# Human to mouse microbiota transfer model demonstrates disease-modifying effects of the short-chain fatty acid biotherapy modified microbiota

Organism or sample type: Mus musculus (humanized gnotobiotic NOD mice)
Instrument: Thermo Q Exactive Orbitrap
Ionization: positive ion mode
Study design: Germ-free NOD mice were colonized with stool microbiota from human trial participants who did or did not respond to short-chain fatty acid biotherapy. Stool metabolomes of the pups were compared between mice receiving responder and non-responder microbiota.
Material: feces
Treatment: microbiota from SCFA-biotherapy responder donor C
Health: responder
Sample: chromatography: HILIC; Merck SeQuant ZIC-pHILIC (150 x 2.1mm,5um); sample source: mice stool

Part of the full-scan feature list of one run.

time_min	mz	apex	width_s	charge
12.85	260.1973	2.5e6	21	-
12.85	248.1246	2.1e6	15	-
12.85	398.1566	1.7e6	14	-
12.85	375.1767	1.4e6	28	-
12.85	296.1345	1.2e6	12	-
12.85	329.1176	1.1e6	7	-
12.85	295.1657	1.1e6	5	-
12.87	165.0954	2.3e6	14	-
12.87	303.1553	2.2e6	16	-
12.87	287.0938	1.2e6	14	-
12.87	470.1866	1.1e6	9	-
12.88	256.1180	2.5e6	25	-
12.88	243.0967	2.3e6	25	-
12.88	397.1221	2.0e6	18	-
12.88	270.1090	1.4e6	47	-
12.88	307.1509	1.1e6	14	-
12.88	223.1082	1.1e6	11	-
12.90	319.1623	1.9e6	29	-
12.90	492.1694	1.8e6	24	-
12.90	315.1685	1.7e6	12	-
12.90	343.1122	1.7e6	12	-
12.90	407.1054	1.6e6	64	-
12.90	434.1662	1.4e6	9	-
12.91	160.1626	5.0e6	11	-
12.91	192.0873	4.2e6	41	-
12.91	174.0875	3.2e6	14	-
12.91	391.1869	2.6e6	17	-
12.91	243.1456	1.5e6	9	-
12.91	285.1566	1.4e6	24	-
12.91	188.1759	1.1e6	5	-
12.93	304.1029	1.7e6	91	-
12.93	226.0823	1.5e6	17	-
12.93	178.0970	1.2e6	6	-
12.94	350.0961	2.6e6	11	-
12.94	186.0765	1.9e6	52	-
12.94	238.1917	1.2e6	28	-
12.96	291.1394	1.7e6	18	-
12.96	184.0720	1.5e6	18	-
12.96	321.1303	1.4e6	25	-
12.96	270.1202	1.3e6	10	-
